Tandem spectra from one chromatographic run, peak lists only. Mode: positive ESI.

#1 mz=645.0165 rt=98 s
- > 40 %: 645.0134 438.4152 495.0558 383.3509 544.1525 148.0960 257.0640 393.1092 398.0460
- 10–40 %: 486.5165 535.5676 291.9969 423.4853 483.9065 486.4258 380.0519 575.4849 421.0564

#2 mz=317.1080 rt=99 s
- > 40 %: 149.0589
- 10–40 %: 150.0631 190.0555 265.0302 132.0680 273.0269 315.1045 259.1447
- ≤ 10 %: 315.1756 210.0455 224.9925 85.0995 267.0807 180.0662 212.9489 246.0750 298.0803 170.9994

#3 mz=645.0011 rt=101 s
- > 40 %: 483.7875 517.3661 377.7505 413.4934 594.9495 334.2449 588.4853 329.9706 514.4644 554.0477 562.6193 645.0040 462.8105 499.8468 534.0702 534.7969 556.4781 512.0059

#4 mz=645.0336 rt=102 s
- > 40 %: 456.1404 337.1140 449.7297 437.9252 526.9094 408.0350 212.9955 120.0772 305.2509 626.1754 494.0023 503.4572 498.0281 498.9349 532.4807
- 10–40 %: 303.0504 445.8002 502.6681

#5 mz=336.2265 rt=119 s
- > 40 %: 206.1117 319.2005
- 10–40 %: 320.2090 226.9653 204.0272 295.9035 214.9832 157.1315 212.8572 201.0584 313.2169 292.9444 130.8680 208.9663 213.9717 309.1275 255.0646 274.1551

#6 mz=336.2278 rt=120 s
- > 40 %: 336.2318 206.1119 319.2025
- 10–40 %: 312.0454 223.0212 218.0460 234.9278 312.1401 212.1307 242.0075 242.9963 259.0430 260.8967 329.1507 254.8627 204.0491 181.0083 325.0876

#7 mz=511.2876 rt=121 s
- > 40 %: 511.2932
- 10–40 %: 267.0655 367.0812 208.0674 379.9910 393.0423 438.2144 81.0321 445.6631 484.5158 174.0770 508.2393 112.1134 126.0488 401.8834
- ≤ 10 %: 196.0938 352.0599 338.1206

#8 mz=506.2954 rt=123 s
- > 40 %: 506.2964
- 10–40 %: 312.1928 215.1416 409.2403 126.0539
- ≤ 10 %: 374.4084 112.1136 127.0304 504.1873 435.4682 195.1126 326.9934 462.1942 330.9655 499.2763 216.1407 201.1255 423.9873

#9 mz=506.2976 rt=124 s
- > 40 %: 506.2972
- 10–40 %: 312.1878 215.1360
- ≤ 10 %: 126.0563 313.1918 195.1151 409.2477 333.8807 439.0040 422.9729 417.3318 213.0208 420.8859 256.0223 300.1536 316.8967 373.1180 416.0643

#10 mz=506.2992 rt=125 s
- > 40 %: 506.2958
- 10–40 %: 215.1380 312.1887
- ≤ 10 %: 409.2451 269.1163 195.1099 377.6608 126.0516 460.0115 498.1470 181.0447 413.4819 213.1260 312.2214 167.1195 195.0129 258.1219 434.0482

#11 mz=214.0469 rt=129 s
- > 40 %: 214.0492
- 10–40 %: 207.0530 177.0358 176.0567 138.9897 195.0789
- ≤ 10 %: 144.9992 84.9552 137.1232 143.9954 125.9626 131.0040

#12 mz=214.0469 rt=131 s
- > 40 %: 214.0470
- 10–40 %: 125.9884 181.0604
- ≤ 10 %: 173.9743 143.9943 202.0158 106.0340 181.0814 182.0541 170.0789 195.0932 125.0380 168.9719

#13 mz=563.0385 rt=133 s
- > 40 %: 293.0135
- 10–40 %: 295.0060 294.0151 166.0844
- ≤ 10 %: 311.0230 209.1555 449.3694 295.1245 292.9668 345.0006 266.0302 167.1610 291.1454 319.9445 348.9806 363.0122 248.0173 255.9780

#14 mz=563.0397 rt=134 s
- > 40 %: 293.0138
- 10–40 %: 294.0171 295.1301
- ≤ 10 %: 311.0254 295.0113 209.1603 292.9568 363.0098 120.0810 293.9875 278.1035 166.0847 253.9847 303.0771 345.0262 295.1616 451.9753 523.1233

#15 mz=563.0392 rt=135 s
- > 40 %: 293.0125
- 10–40 %: 294.0174 311.0243 295.1296
- ≤ 10 %: 295.0089 363.0072 315.0371 341.0396 296.0116 468.9114 314.9163 354.1082 144.0994 263.0722 273.0296 229.1537 277.0243 559.9293

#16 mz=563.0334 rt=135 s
- > 40 %: 293.0114
- 10–40 %: 295.0078 294.0119
- ≤ 10 %: 439.1792 166.0887 156.0163 384.0159 211.0278 255.0643 357.0873 204.0335 311.0260 149.0092 184.9326 548.2365 401.0254 271.0376 348.8519

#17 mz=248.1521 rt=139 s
- > 40 %: 248.1515 225.0917 229.2016
- 10–40 %: 155.1175 112.1124 119.0478 226.0913
- ≤ 10 %: 84.0792 210.0692 129.1374 120.0580 211.1113 91.0526 227.1467 182.0739 156.1223 115.1112 240.1422

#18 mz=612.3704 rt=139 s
- > 40 %: 118.0873
- 10–40 %: 612.3700 495.2960 119.0913 497.3760 455.9654 445.9437 466.2700 181.0092 388.9609 442.0326 610.3239 496.2979 521.1882
- ≤ 10 %: 471.4799 399.2171 167.0020 225.0820

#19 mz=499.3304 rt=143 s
- > 40 %: 496.2998
- 10–40 %: 497.3016 499.3283
- ≤ 10 %: 225.0906 226.0950 479.2718 468.2753 467.2705 129.1388 495.2897 155.1177 214.0940 422.2151 453.2581 112.1093 253.0839 206.1162 211.0725

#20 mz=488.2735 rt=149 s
- > 40 %: 488.2787 236.1275
- 10–40 %: 235.1416 222.1124 251.0858 237.1257
- ≤ 10 %: 306.2204 165.0534 292.2005 471.2576 485.7358 218.9934 324.2280 310.2078 155.1184 274.0517 389.1061 409.2005

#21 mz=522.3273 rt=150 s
- > 40 %: 522.3271 312.1905
- 10–40 %: 409.2401 215.1397 211.1460
- ≤ 10 %: 313.1937 183.1452 212.1447 216.1373 126.0531 308.1956 167.1195 410.2498 412.9731 151.1931 86.0948 195.1105 312.1499

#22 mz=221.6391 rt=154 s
- > 40 %: 107.0489 206.1154
- ≤ 10 %: 108.0525 207.1204 121.0655 149.0572 180.0720 79.0524 174.0462 130.0436 158.0867 123.0382

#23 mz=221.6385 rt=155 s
- > 40 %: 107.0494 206.1167
- ≤ 10 %: 207.1241 108.0518 121.0636 112.1109 149.0597 122.0654 205.1328 103.0543

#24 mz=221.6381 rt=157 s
- > 40 %: 107.0490
- 10–40 %: 206.1167
- ≤ 10 %: 108.0526 121.0636 139.0997 149.0655 207.1172 188.0726 199.0672 91.0556 171.0364 177.0915 194.1572 208.0691

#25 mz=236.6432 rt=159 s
- > 40 %: 107.0488
- 10–40 %: 137.0597 206.1142 120.0793 122.0301 138.0630
- ≤ 10 %: 168.1380 167.0896 208.1177 175.0254 86.0921 220.1297 83.0191 160.9928 195.0253 191.1067 98.9844 123.0378

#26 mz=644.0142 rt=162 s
- > 40 %: 644.0118
- 10–40 %: 424.9649 496.4314 364.9630 329.9576 362.0778 384.1144 622.0358 625.2264
- ≤ 10 %: 200.0804 404.6877 615.1057 434.0507 530.6501 279.0896 371.0663 453.2693 491.4373

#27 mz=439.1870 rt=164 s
- > 40 %: 439.1833 147.0446
- 10–40 %: 294.2177 323.0912 204.1006 201.0550 256.0587 423.1587 206.1139 422.1466 277.1897 295.2236 324.0944
- ≤ 10 %: 148.0450 263.0658 265.0919 394.1700 296.1031

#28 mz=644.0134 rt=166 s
- > 40 %: 644.0113
- 10–40 %: 641.0013 518.4468
- ≤ 10 %: 291.9710 259.0945 637.3737 312.7081 130.0675 127.0309 180.0715 303.9193 546.0016 595.2293 479.0228 413.9362 565.8686 624.5817 533.6138

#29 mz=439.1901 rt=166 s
- > 40 %: 439.1865 147.0439 292.1998
- 10–40 %: 204.0995 201.0573 256.0570 323.0882 298.1097 221.1275 241.0331 233.0024 274.1880 297.1122 245.1237 422.1658 130.1170 348.1797 437.2823

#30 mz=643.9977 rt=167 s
- > 40 %: 479.0527 456.0140 641.0146 432.0234 477.7320 494.2590 207.0164 376.9269 501.1107 637.8205 378.0964 628.2574 226.1169 479.4950 151.0389 195.1131 360.1241 473.3735

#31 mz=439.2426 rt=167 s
- > 40 %: 147.0435 292.1987
- 10–40 %: 204.1001 439.2385 275.1799 293.2037 204.0767 135.8294 221.1317 120.0772 203.1159 137.0706 394.4830 274.1873 420.2177 422.1746
- ≤ 10 %: 190.0757 278.1037

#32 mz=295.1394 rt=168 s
- > 40 %: 120.0811 166.0862
- 10–40 %: 186.0967 84.0424 278.1031
- ≤ 10 %: 121.0953 102.0575 167.0890 232.0976 259.1208 149.0622 258.0984 180.0968 123.1187 147.0428 272.9691 236.1693 249.1112

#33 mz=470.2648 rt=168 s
- > 40 %: 470.2620
- 10–40 %: 294.2158 177.0588 468.2430 147.0444 145.0284 206.1197
- ≤ 10 %: 396.7883 237.0441 304.1957 335.0893 85.0521 149.0623 368.0625 278.2020 193.2498 382.4496 444.1551

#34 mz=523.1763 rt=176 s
- > 40 %: 177.0530 523.1712
- 10–40 %: 443.2206 267.1714 145.0255 183.1473 178.0583 312.1960 213.1193 444.2090 265.1528 486.7581 89.0401 349.6758 436.0275 450.9062 159.0868 369.7202

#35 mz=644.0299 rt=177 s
- > 40 %: 430.5185 464.8882 573.6127 362.0902 391.2289 556.4885 641.0079 312.1896 405.0507 528.2986 541.3448 641.5453 408.9916 476.0148 501.0110 506.4714 603.0367 620.2980

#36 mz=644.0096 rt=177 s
- > 40 %: 644.0090
- ≤ 10 %: 566.1097 641.3420 435.7193 287.2246 230.1144 509.0513 510.0543 424.3929 530.0936 602.1558 461.7138 501.2573 533.2810 180.0656 323.0726 363.2188 553.1105

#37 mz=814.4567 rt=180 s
- > 40 %: 814.4585
- 10–40 %: 754.4376 755.4431 811.3681 811.2606 546.3456 381.9461 811.6982 203.0192 556.3829 408.8059 574.3652 663.3700 440.2205
- ≤ 10 %: 452.5156 552.4037 710.2155 672.7016

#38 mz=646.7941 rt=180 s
- > 40 %: 644.0164 646.7963
- 10–40 %: 535.7628 382.8369 645.0214 526.7732 565.7791 643.0765 363.0454 304.8817 157.0991 425.7644
- ≤ 10 %: 151.0747 545.9849 121.0716 86.1041 174.0055 229.9807

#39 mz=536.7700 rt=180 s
- > 40 %: 527.7606 528.2711
- 10–40 %: 528.7652 189.1603 526.7567 370.7201
- ≤ 10 %: 262.0286 472.2061 116.0679 446.1266 500.9805 446.7857 441.4649 112.0742 86.0973 363.0834 431.0486 481.0437

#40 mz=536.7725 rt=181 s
- > 40 %: 527.7642 528.2631
- 10–40 %: 528.7692
- ≤ 10 %: 529.2641 283.7900 163.0630 329.8937 435.7421 224.0471 303.1793 409.0936 155.0155 226.9679 375.1586 461.7496 525.1804 318.9548 415.0336

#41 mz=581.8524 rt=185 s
- > 40 %: 581.8578
- 10–40 %: 312.1961 215.1396 211.1431 409.2495 337.1577 516.3375 183.1521 410.2430 476.7901 544.3061 401.0960 467.3613 460.8005 392.2302 431.6516 442.9869 212.1490

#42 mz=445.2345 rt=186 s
- > 40 %: 445.2369 267.1673 137.0570 250.1414
- 10–40 %: 443.2621 268.1741 360.0974 132.1090 347.4233 251.1567 158.1169 383.3728 267.0800 98.9881 112.9908 428.8112
- ≤ 10 %: 236.0417 195.0959

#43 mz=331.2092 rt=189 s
- > 40 %: 331.2126
- 10–40 %: 329.1937 149.0551 324.9490
- ≤ 10 %: 269.1868 262.9307 223.0349 300.9363 302.9850 329.3309 278.9844 105.0347 164.0663 199.0358 292.0863 304.0665 329.0819 185.1180

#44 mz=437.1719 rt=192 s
- > 40 %: 437.1680 378.0949 420.1471
- 10–40 %: 379.1036 349.0732 337.2053 318.0543 411.1502 245.0506 275.0688 316.0564 265.8397 296.9461 383.1602 329.0688 119.0476 163.0400 368.1121

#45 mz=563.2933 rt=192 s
- > 40 %: 535.7680 536.2628 457.2083
- 10–40 %: 457.7043 557.2534 536.7655 526.7692 163.0597 295.0998 512.2430 527.2640 556.7740 560.5432 145.0479 539.1442 140.0701 555.5177 99.0469

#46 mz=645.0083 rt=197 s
- > 40 %: 632.7214 491.3748 574.6327 378.9001 476.9434 642.1622 427.7958 285.0467 289.9828 319.0457 394.1404 547.6055 642.8560 342.0768 97.0304 323.0829 341.0988 534.7014

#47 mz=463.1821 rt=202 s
- > 40 %: 463.1835
- ≤ 10 %: 81.0595 461.2871 352.0623 430.1675 139.0146 191.0564 375.0998 291.1948 338.8813 379.3128 224.0342 418.9268 405.1804 428.2406 431.6544 215.0383 371.0863

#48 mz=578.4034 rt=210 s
- > 40 %: 578.4116
- 10–40 %: 255.2048 161.1328 356.0596 549.5739 308.3616 498.1945 497.9766 526.7994
- ≤ 10 %: 361.9781 409.1368 519.8762 173.1311 231.0018 543.1763 134.0598 313.9559 356.1779

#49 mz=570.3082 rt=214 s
- > 40 %: 570.3135 568.2921
- 10–40 %: 510.2812 412.3203 255.2103 253.2001 508.2688 395.3141 121.0672 511.2941 394.3104 249.1581 353.1790 380.2931 492.2622 399.2783 463.2446 123.0392

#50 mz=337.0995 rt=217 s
- > 40 %: 337.1038
- ≤ 10 %: 331.2163 207.0667 324.1443 306.1232 175.0420 119.0530 192.9294 195.2453 189.0686 298.0904 313.0910 219.0088 237.0196 271.0630 296.9555 181.0475 229.9930

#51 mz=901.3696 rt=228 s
- > 40 %: 901.3644
- 10–40 %: 595.1995 196.0333 787.6333 208.0723 393.1638 556.5589
- ≤ 10 %: 243.0862 131.0014 146.0334 632.9305 710.5002 595.4457 770.8021 665.0258 855.7021 346.0852 567.2247

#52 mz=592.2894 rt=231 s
- > 40 %: 343.1641 592.2960
- 10–40 %: 532.2753 344.1661 533.2734 256.2143 173.1355
- ≤ 10 %: 456.0331 255.2105 343.1137 434.3038 395.3150 230.1933 142.0334 223.1375 415.7580 589.2982 253.0987

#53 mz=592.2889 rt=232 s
- > 40 %: 343.1633 592.2880 532.2703
- 10–40 %: 344.1719 434.2973 533.2865 255.2082 283.1403 533.2004 394.3036
- ≤ 10 %: 243.1157 465.8965 413.3400 492.9132 574.2653 192.0652 346.1115 145.0263

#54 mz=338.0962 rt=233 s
- > 40 %: 189.0919 183.0748 181.0049 316.1522 320.1848 266.8401 335.1935 131.0001 311.0941 321.0512 158.9256 208.1009 218.0136 333.9743 308.6725 336.1722 126.0510 316.9277

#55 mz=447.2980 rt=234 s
- > 40 %: 291.1955 281.1656 256.1689 413.1565 84.9664 340.3714 161.1295 339.1154 382.9818 364.8945 381.4574 405.2971 213.1137 374.3438 86.0978 218.0087 391.1833 411.1730

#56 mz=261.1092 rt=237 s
- > 40 %: 261.1086
- 10–40 %: 189.0091 154.0673 209.9923
- ≤ 10 %: 233.0481 159.0515 223.1152 224.1350 187.1145 188.0885 200.9653 160.0374 212.8857 239.0161 178.0191 238.0464 176.8933 237.0243

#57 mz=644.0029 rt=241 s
- > 40 %: 147.0283 312.1981 525.3217 410.1461 640.4995 430.3175 573.2302 384.4703 391.2348 359.2787 376.9714 445.6776 547.7039 542.9550 119.0818 145.0274 223.1566 279.0723

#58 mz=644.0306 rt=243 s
- > 40 %: 434.0395 177.0572 438.1915 164.9760 519.0514 558.9988 633.2953 404.1905 496.1576 549.8681 426.1762 478.1418 582.0052 263.1418 390.7129 517.7608 528.2976 207.0613

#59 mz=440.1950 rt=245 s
- > 40 %: 177.0532
- 10–40 %: 325.1074 145.0280 351.0808 178.0592 233.0591
- ≤ 10 %: 291.1366 348.3950 128.0716 307.0934 266.1522 432.2261 293.0845 223.0775 351.1408 177.8494 201.0361 423.1180

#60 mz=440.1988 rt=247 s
- > 40 %: 177.0538
- 10–40 %: 178.0609 145.0232
- ≤ 10 %: 420.1566 307.0893 308.0580 131.0849 351.0909 359.2545 419.1335 148.0241 193.0893 347.0392 117.0339 132.0948 325.2152 374.3358 429.1497

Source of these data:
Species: Homo sapiens
MS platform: impact
Method: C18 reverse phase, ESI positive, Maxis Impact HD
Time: day 24
Material: feces
Clinical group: healthy
Extract: ethanol-water (9:1)
Data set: Malawi Legume Study
MassIVE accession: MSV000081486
